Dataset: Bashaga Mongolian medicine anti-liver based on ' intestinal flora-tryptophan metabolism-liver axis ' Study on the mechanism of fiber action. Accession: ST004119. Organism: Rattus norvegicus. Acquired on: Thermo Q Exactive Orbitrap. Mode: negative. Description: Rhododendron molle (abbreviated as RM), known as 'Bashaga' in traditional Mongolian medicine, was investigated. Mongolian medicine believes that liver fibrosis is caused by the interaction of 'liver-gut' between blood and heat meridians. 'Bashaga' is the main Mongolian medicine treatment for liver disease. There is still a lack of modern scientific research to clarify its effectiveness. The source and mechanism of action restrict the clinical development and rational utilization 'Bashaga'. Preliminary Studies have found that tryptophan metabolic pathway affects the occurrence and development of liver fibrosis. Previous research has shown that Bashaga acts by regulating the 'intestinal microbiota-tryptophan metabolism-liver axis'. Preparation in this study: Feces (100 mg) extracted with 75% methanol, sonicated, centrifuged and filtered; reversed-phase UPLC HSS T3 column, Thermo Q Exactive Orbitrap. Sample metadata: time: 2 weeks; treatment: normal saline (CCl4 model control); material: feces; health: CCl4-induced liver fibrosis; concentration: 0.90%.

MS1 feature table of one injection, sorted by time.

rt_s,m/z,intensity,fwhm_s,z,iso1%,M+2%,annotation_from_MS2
225,375.1451,6.6e6,9,1,22,-,
225,423.2753,2.4e6,13,1,25,-,
225,583.1821,2.4e6,11,1,36,9,
225,361.1659,2.2e6,9,1,22,-,
225,199.0970,7.8e5,9,-,-,-,
225,376.1040,7.2e5,9,-,-,-,
225,227.0921,6.5e5,9,-,-,-,
225,301.1446,6.4e5,6,-,-,-,
225,385.1328,6.0e5,11,-,-,-,
225,155.1068,4.7e5,11,-,-,-,
225,132.8667,4.1e5,24,-,-,-,
227,237.1128,1.0e6,9,-,-,-,
227,393.1955,8.8e5,11,1,18,-,
227,377.1243,8.8e5,9,-,-,-,
227,393.2761,8.2e5,9,-,-,-,
227,375.2652,6.1e5,7,-,-,-,
227,387.2391,6.1e5,17,1,20,-,
227,633.2932,6.0e5,11,1,38,-,
227,313.1083,5.9e5,11,-,-,-,
227,456.2718,4.9e5,7,-,-,-,
227,439.2821,4.5e5,7,-,-,-,
229,435.1661,2.3e6,6,1,25,-,
229,363.1453,1.3e6,9,1,20,-,
229,316.1351,9.7e5,19,2,36,-,
229,421.2595,7.3e5,13,1,33,-,
229,162.8381,5.8e5,13,-,-,-,
229,453.2859,4.5e5,13,-,-,-,
229,301.2021,4.3e5,11,-,-,-,
231,201.1126,7.1e6,9,1,11,-,
231,359.2706,1.1e6,7,-,-,-,
231,283.0612,9.9e5,7,-,-,-,
231,363.2179,9.6e5,17,1,24,-,
231,423.2868,8.5e5,9,-,-,-,
231,365.2333,8.2e5,17,-,-,-,
231,160.8410,6.1e5,46,-,-,-,
231,673.2912,5.6e5,6,-,-,-,
231,427.3178,5.2e5,11,-,-,-,
231,429.1949,4.5e5,9,-,-,-,
240,423.2753,2.7e6,9,1,22,-,
240,403.2701,1.6e6,9,1,26,-,
240,469.2807,1.2e6,11,1,27,-,
240,141.8670,1.1e6,44,-,-,-,
240,569.3154,7.6e5,11,1,35,-,
240,143.8641,7.4e5,41,-,-,-,
240,496.2740,5.7e5,9,1,28,-,
240,498.2900,5.2e5,9,1,35,-,
240,583.2185,5.2e5,7,-,-,-,
240,511.3277,5.1e5,11,1,31,-,
240,489.3224,4.4e5,11,1,35,-,
240,613.2290,4.4e5,9,1,39,42,
240,349.2021,4.2e5,9,1,18,-,
242,345.2283,5.5e6,9,1,20,-,
242,409.1902,1.2e6,15,1,18,2,
242,137.0233,8.2e5,9,-,-,-,
242,327.2177,6.4e5,13,1,17,-,
242,285.1134,5.3e5,9,-,-,-,
242,391.1794,5.0e5,11,-,-,-,
244,567.2994,9.8e5,11,1,30,-,
249,331.2490,2.0e6,9,1,20,-,
249,215.1283,8.6e5,7,-,-,-,
249,408.2836,8.1e5,9,-,-,-,
249,553.3199,6.0e5,9,1,33,-,
249,405.2647,4.3e5,33,1,26,-,
251,407.1745,6.7e5,11,1,24,-,
255,197.8073,6.5e6,28,1,3,50,
255,195.8103,5.4e6,28,-,-,-,
255,329.2334,2.2e6,9,1,19,-,
255,401.9285,1.2e6,7,-,-,-,
255,403.9256,1.2e6,7,-,-,-,
255,201.8014,6.7e5,28,-,-,-,
255,222.8294,5.0e5,39,-,-,-,
255,329.0669,4.6e5,9,-,-,-,
255,581.2788,4.3e5,11,1,31,-,
257,407.2802,3.1e6,11,-,-,-,
257,393.1955,1.7e6,9,1,21,-,
257,421.1869,1.6e6,13,1,25,-,
257,401.0878,1.1e6,9,1,25,-,
257,301.2020,1.1e6,9,1,18,-,
257,375.1816,1.1e6,11,1,22,-,
257,227.1285,9.1e5,9,1,16,-,
257,553.2845,7.4e5,18,1,32,-,
257,357.1344,4.1e5,11,-,-,-,
260,453.2859,5.3e6,11,1,28,5,
260,297.1132,2.1e6,9,1,18,-,
260,360.1091,1.3e6,9,1,20,-,
260,327.1239,4.5e5,9,-,-,-,
260,553.2109,4.5e5,9,-,-,-,
262,363.2179,5.0e5,9,-,-,-,
262,487.3066,4.4e5,15,1,25,-,
264,941.5107,7.5e5,9,1,45,-,
264,473.3273,6.4e5,11,1,30,-,
266,225.1492,8.3e5,11,-,-,-,
266,291.1240,6.9e5,9,-,-,-,
266,287.2229,4.8e5,9,-,-,-,
266,279.6143,4.7e5,20,2,27,-,
268,229.1442,1.5e7,11,1,14,-,
268,251.1263,4.9e5,11,-,-,-,
268,329.0695,4.1e5,9,-,-,-,
273,331.2491,2.9e6,17,1,19,2,
273,257.0818,1.3e6,9,1,16,-,
273,375.1847,9.7e5,11,1,16,-,
273,489.3224,7.8e5,11,1,33,-,
273,526.3209,4.4e5,9,1,31,-,
275,553.2109,5.7e5,11,1,33,10,
275,551.3046,3.9e5,9,1,22,-,
277,453.2859,5.8e6,9,1,28,5,
277,407.2803,2.5e6,9,1,25,4,
277,471.3115,9.8e5,9,1,28,-,
279,327.2177,4.6e5,11,1,24,-,
290,551.2685,1.3e6,13,1,31,-,
290,526.3208,8.3e5,11,1,31,-,
290,267.1602,6.0e5,9,1,16,-,
290,421.2596,5.9e5,11,1,23,-,
292,122.8929,7.5e5,20,1,3,-,
292,524.3053,4.2e5,9,1,35,-,
294,473.3271,1.8e6,9,1,31,6,
294,221.0815,1.4e6,9,1,13,-,
294,484.3029,5.2e5,9,1,26,-,
297,593.3344,9.1e5,7,1,34,8,
297,329.2333,6.1e5,24,1,21,-,
297,116.9273,4.4e5,18,-,-,-,
299,487.3429,7.3e5,13,1,30,-,
299,255.1600,6.4e5,11,1,19,-,
299,207.1020,4.2e5,9,1,14,-,
301,501.3222,5.0e5,11,1,37,-,
305,193.0863,1.2e6,9,1,10,-,
305,293.1759,6.2e5,9,-,-,-,
308,407.2803,7.7e5,11,1,25,-,
312,539.3052,4.0e5,13,1,34,-,
314,487.3430,9.8e5,9,1,31,-,
316,437.2907,1.0e7,9,1,28,4,C25H41O6-
316,391.2854,5.5e6,9,1,27,4,
316,146.9649,1.6e6,11,-,-,-,
316,537.2157,1.6e6,11,1,29,10,
316,783.5775,1.5e6,13,1,55,-,
316,141.8670,9.5e5,57,-,-,-,
316,160.8410,6.5e5,24,-,-,-,
316,162.8380,6.2e5,50,-,-,-,
316,143.8640,6.0e5,55,-,-,-,
316,116.9273,5.2e5,15,-,-,-,
318,315.2542,3.9e6,9,1,19,-,
318,359.1898,3.4e6,15,1,19,3,
318,257.1757,1.8e6,9,1,13,-,
318,187.8602,1.0e6,57,1,2,63,
323,537.2890,1.5e6,13,1,32,-,
325,526.3207,5.3e5,9,1,31,-,
327,595.3499,8.2e6,11,1,36,7,
327,471.3114,8.8e5,13,1,32,-,
327,658.3454,6.4e5,9,1,36,-,
327,593.1298,4.3e5,9,1,29,-,
329,197.8073,6.4e6,144,-,-,-,
329,195.8103,5.1e6,144,-,-,-,
329,199.8043,2.9e6,144,1,3,23,
329,633.4003,8.5e5,9,-,-,-,
332,309.1707,4.5e5,11,-,-,-,
334,293.1759,2.5e6,11,1,17,-,
334,499.3066,7.2e5,9,1,36,11,
334,236.1050,5.9e5,7,1,11,-,
336,435.2751,4.2e6,9,1,28,-,
336,389.2698,1.9e6,9,1,29,-,
338,311.2228,6.6e5,11,1,21,-,
340,122.8929,8.4e5,33,-,-,-,
342,313.2385,2.0e6,9,1,18,-,
345,315.2542,5.6e6,15,1,20,2,
345,437.2909,4.1e5,17,1,22,-,
349,309.1708,2.2e6,9,1,18,-,
351,473.3272,3.3e6,11,1,34,6,
353,391.2855,4.1e6,15,1,26,4,
356,424.2471,6.8e6,9,1,20,3,
356,487.3431,6.7e5,9,1,36,-,
356,287.2227,4.1e5,9,-,-,-,
356,645.4943,4.0e5,9,-,-,-,
362,420.2505,9.7e5,9,1,23,-,
362,374.2449,8.7e5,9,1,21,-,
364,453.2317,7.5e5,11,1,27,-,
364,580.3278,4.6e5,9,1,42,-,
369,239.1286,1.8e6,11,1,14,-,
369,195.1383,1.2e6,11,1,11,-,
373,102.9474,5.7e5,198,-,-,-,
375,146.9375,2.6e6,202,-,-,-,
375,293.1758,7.9e5,9,1,14,-,
375,213.9160,4.9e5,81,-,-,-,
377,313.2384,1.7e6,20,1,19,2,
379,122.8929,1.1e6,9,-,-,-,
382,535.2733,1.9e6,11,1,32,-,
382,389.2697,1.0e6,11,1,25,-,
384,457.3322,3.7e6,9,1,32,5,
384,450.2624,1.2e6,15,1,23,4,
386,471.3114,8.5e5,9,1,29,-,
390,115.9194,7.7e5,13,-,-,-,
392,241.8986,5.2e6,81,-,-,-,
392,195.9053,2.6e6,78,1,2,1,
392,214.8794,2.4e6,246,-,-,-,
392,122.8929,1.1e6,41,-,-,-,
392,476.2781,1.1e6,7,1,30,-,
392,168.8861,1.0e6,174,-,-,-,
392,511.3038,7.8e5,35,1,25,7,
392,216.8763,7.2e5,227,-,-,-,
395,438.2624,3.6e7,9,1,22,3,
395,538.1873,1.6e6,9,1,29,8,
395,506.2497,1.2e6,11,1,27,-,
395,877.5315,9.0e5,9,1,50,-,
395,523.2400,6.9e5,11,1,22,-,
401,479.3013,4.4e5,7,-,-,-,
406,476.2780,2.9e6,11,1,24,4,
408,391.2853,5.9e7,11,1,27,4,
408,437.2906,6.6e6,9,1,29,5,
408,783.5770,6.3e6,6,1,52,16,
408,491.2101,3.4e6,11,1,29,5,
408,134.8934,1.5e6,13,-,-,-,
408,427.2617,1.4e6,9,1,24,28,
408,805.5592,9.8e5,6,-,-,-,
408,837.4953,7.1e5,6,1,51,-,
408,849.6240,6.4e5,9,1,59,-,
410,307.1913,4.3e6,9,1,19,-,
410,459.2728,2.2e6,11,1,26,-,
410,580.3276,6.2e5,13,-,-,-,
410,432.0561,5.7e5,9,1,20,54,
410,534.1921,5.7e5,11,1,41,-,
410,180.9180,5.4e5,113,-,-,-,
410,476.2626,5.0e5,9,-,-,-,
410,552.1267,4.7e5,9,1,35,88,
410,289.1808,4.1e5,9,-,-,-,
412,389.2697,8.2e6,9,1,26,-,
412,471.3112,4.7e5,9,-,-,-,
414,564.3303,2.5e6,9,1,28,-,
414,315.2541,1.6e6,9,1,18,-,
425,455.3167,2.8e6,9,1,32,-,
427,336.8587,8.7e5,130,1,8,-,
427,122.8929,8.3e5,20,1,3,-,
427,307.8559,5.0e5,144,-,-,-,
429,460.2834,6.9e5,9,1,30,-,
429,482.2520,4.0e5,11,1,24,-,
436,452.2782,6.3e7,9,1,23,4,
436,134.8934,4.0e6,9,-,-,-,
436,552.2029,3.2e6,9,1,27,8,
436,905.5630,2.6e6,7,1,53,-,
436,146.9648,2.2e6,13,-,-,-,
436,520.2654,1.5e6,11,1,26,-,
436,136.8904,1.2e6,9,-,-,-,
436,349.2382,8.0e5,9,1,24,-,
436,222.8293,5.7e5,107,-,-,-,
436,224.8264,4.8e5,235,-,-,-,
436,135.8936,4.7e5,9,-,-,-,
438,311.2227,3.1e6,9,1,17,-,
438,537.2557,8.3e5,11,1,22,-,
440,373.2052,6.1e5,20,1,18,-,
445,540.3306,6.1e6,11,1,29,5,
445,271.2279,1.9e6,9,1,18,-,
445,122.8929,7.8e5,17,-,-,-,
445,557.3204,7.0e5,11,1,26,-,
449,309.2071,4.3e5,9,-,-,-,
451,537.2890,4.6e5,13,1,32,-,
456,190.9277,2.0e6,185,1,3,-,
456,295.2277,1.6e6,9,1,19,-,
456,224.9083,1.3e6,44,-,-,-,
456,207.9179,5.0e5,148,-,-,-,
456,235.9257,5.0e5,18,-,-,-,
456,186.8968,4.2e5,44,-,-,-,
460,478.2938,2.5e6,9,1,26,3,
460,455.3167,1.3e6,11,1,32,-,
462,436.2831,1.1e6,11,1,23,-,
466,466.2937,1.2e6,11,1,21,-,
466,457.3329,4.8e5,9,1,38,-,
466,117.9274,4.2e5,74,-,-,-,
469,566.3459,2.3e6,11,1,29,6,
473,233.1542,1.2e6,9,1,18,-,
473,363.2540,6.4e5,9,-,-,-,
477,128.0089,4.5e5,135,-,-,-,
480,122.8929,7.0e5,50,-,-,-,
482,297.2434,6.0e7,11,1,20,2,
482,397.1681,3.1e6,11,1,22,9,
482,466.2937,1.8e6,9,1,25,4,
482,365.2302,1.8e6,11,1,21,-,
482,422.1084,1.2e6,13,1,21,56,
482,543.0986,6.5e5,11,1,24,15,
482,380.1659,4.3e5,11,1,19,-,
484,458.0851,6.6e5,13,1,18,99,
484,328.2492,5.3e5,9,1,15,-,
486,462.2990,6.7e5,9,1,22,-,
486,117.9274,4.9e5,13,-,-,-,
488,496.2680,9.9e5,11,1,22,-,
488,601.4107,7.2e5,9,1,46,-,
493,537.3274,9.6e5,11,1,28,6,
493,117.9274,5.8e5,17,-,-,-,
493,407.3166,5.5e5,9,1,28,-,
495,476.2782,6.9e5,13,1,27,-,
503,457.3325,4.1e5,9,1,26,-,
508,377.2698,3.2e6,9,1,22,-,
508,407.3168,5.3e5,9,1,26,-,
510,243.8990,2.7e6,80,-,-,-,
510,537.3283,1.3e6,9,1,29,5,
512,245.8945,1.0e6,80,-,-,-,
512,117.9274,6.8e5,15,-,-,-,
512,339.2540,5.0e5,9,-,-,-,
516,563.3436,9.9e5,9,1,33,-,
516,426.0310,6.9e5,7,-,-,-,
516,428.0277,4.7e5,7,-,-,-,
519,436.0596,5.5e5,7,-,-,-,
521,521.2205,3.9e5,6,1,30,-,
525,269.2122,6.0e6,9,1,17,-,
527,480.3095,2.6e6,11,1,25,-,
529,439.2465,5.0e5,13,1,20,-,
532,299.2590,8.1e7,9,1,20,2,
532,399.1840,1.5e7,6,1,25,4,
532,367.2464,2.3e6,9,1,23,-,
532,460.1008,1.7e6,9,1,20,92,
532,424.1240,1.3e6,11,1,20,65,
532,653.4435,1.1e6,6,-,-,-,
532,135.8936,1.0e6,9,1,8,49,
532,265.1479,9.9e5,11,1,14,-,
532,418.1585,9.6e5,9,1,24,31,
532,397.1894,7.3e5,6,-,-,-,
532,382.1817,7.1e5,11,1,31,-,
532,563.3435,6.6e5,11,1,36,-,
532,415.1793,5.9e5,6,-,-,-,
532,398.1764,5.5e5,11,-,-,-,
532,467.1718,5.0e5,11,1,21,19,
532,435.2339,4.8e5,11,1,29,-,
532,464.0941,4.8e5,9,-,-,-,
532,434.1527,4.6e5,11,1,27,38,
532,701.4499,4.2e5,6,-,-,-,
534,134.8935,1.3e7,11,-,-,-,
534,136.8905,4.1e6,13,-,-,-,
534,484.1618,1.9e6,9,1,30,7,
534,471.3478,7.2e5,9,-,-,-,
534,132.8990,6.0e5,11,-,-,-,
534,403.2853,4.6e5,15,-,-,-,
534,132.8667,4.0e5,87,-,-,-,
536,604.1944,8.5e5,9,1,30,84,
536,568.2176,5.0e5,9,1,31,64,
538,243.8991,3.4e6,30,-,-,-,
538,245.8945,1.3e6,28,-,-,-,
538,353.2122,7.8e5,6,-,-,-,
538,297.1529,6.8e5,24,-,-,-,
538,128.0090,6.7e5,63,-,-,-,
542,391.2855,1.1e6,7,1,26,-,
545,568.3618,1.6e6,11,1,30,6,
545,363.2906,9.1e5,11,1,26,-,
553,295.2278,8.9e5,9,1,23,-,
553,397.1686,4.9e5,9,1,24,-,
555,477.3433,9.1e5,11,1,21,-,
555,128.0089,8.2e5,11,-,-,-,
555,439.2465,5.2e5,17,1,22,-,
557,134.8935,8.1e6,13,-,-,-,
557,146.9648,6.2e6,11,-,-,-,
557,271.2278,2.1e6,9,1,16,-,
557,146.9375,1.1e6,15,-,-,-,
557,117.9274,9.1e5,28,-,-,-,
557,557.2937,8.0e5,6,1,44,-,
557,464.3145,7.0e5,9,1,22,-,
557,582.2334,4.8e5,11,1,32,59,
557,618.2100,4.0e5,11,-,-,-,
564,595.3846,5.2e5,9,1,33,-,
566,100.9323,8.0e5,58,-,-,-,
568,435.3478,4.0e5,23,1,28,-,
572,389.3062,5.4e5,10,1,25,-,
574,495.3093,1.2e6,51,1,28,5,
576,405.3009,3.8e6,7,1,26,4,
576,297.2434,1.3e6,9,1,22,-,
579,453.1950,9.2e5,6,1,33,-,
579,401.1425,8.1e5,6,1,33,-,
579,478.1346,5.6e5,9,1,26,54,
581,377.3060,4.2e5,6,-,-,-,
583,112.9843,4.4e5,103,-,-,-,
585,134.8935,1.2e7,19,-,-,-,
585,136.8906,3.8e6,15,-,-,-,
585,135.8936,1.4e6,6,1,6,-,
585,117.9274,1.0e6,13,-,-,-,
585,116.9197,8.4e5,60,-,-,-,
587,271.2279,6.2e6,9,1,16,2,
587,377.1425,3.2e6,9,-,-,-,
587,128.0090,9.5e5,30,-,-,-,
587,406.1452,5.8e5,11,1,23,-,
587,396.1163,4.9e5,6,1,22,31,
587,339.2151,4.3e5,9,1,23,-,
589,439.2853,1.1e6,13,1,31,-,
591,116.9197,1.0e6,6,-,-,-,
591,285.2434,6.1e5,9,1,18,-,
591,465.3121,4.7e5,9,-,-,-,
594,473.3271,4.8e5,6,-,-,-,
594,623.4160,4.3e5,6,1,43,-,
598,327.1268,7.8e5,9,1,12,-,
598,365.2366,7.1e5,17,1,17,4,
598,106.0398,6.7e5,9,-,-,-,
600,441.3009,1.7e6,9,1,31,-,
600,116.9197,1.1e6,13,-,-,-,
609,427.1580,1.6e6,9,1,32,-,
609,297.2435,9.4e5,11,1,21,-,
611,114.9328,5.8e5,13,-,-,-,
613,391.3218,2.9e6,10,1,26,-,
615,353.1425,8.7e5,8,1,23,-,
617,216.8532,6.1e5,94,-,-,-,
619,339.2328,3.7e7,8,1,26,3,
619,116.9198,1.4e6,13,-,-,-,
621,136.8905,2.0e6,21,-,-,-,
621,426.3015,1.1e6,6,1,31,-,
621,135.8936,7.3e5,17,-,-,-,
623,403.1580,4.1e6,9,1,30,-,
623,132.9223,6.7e5,43,-,-,-,
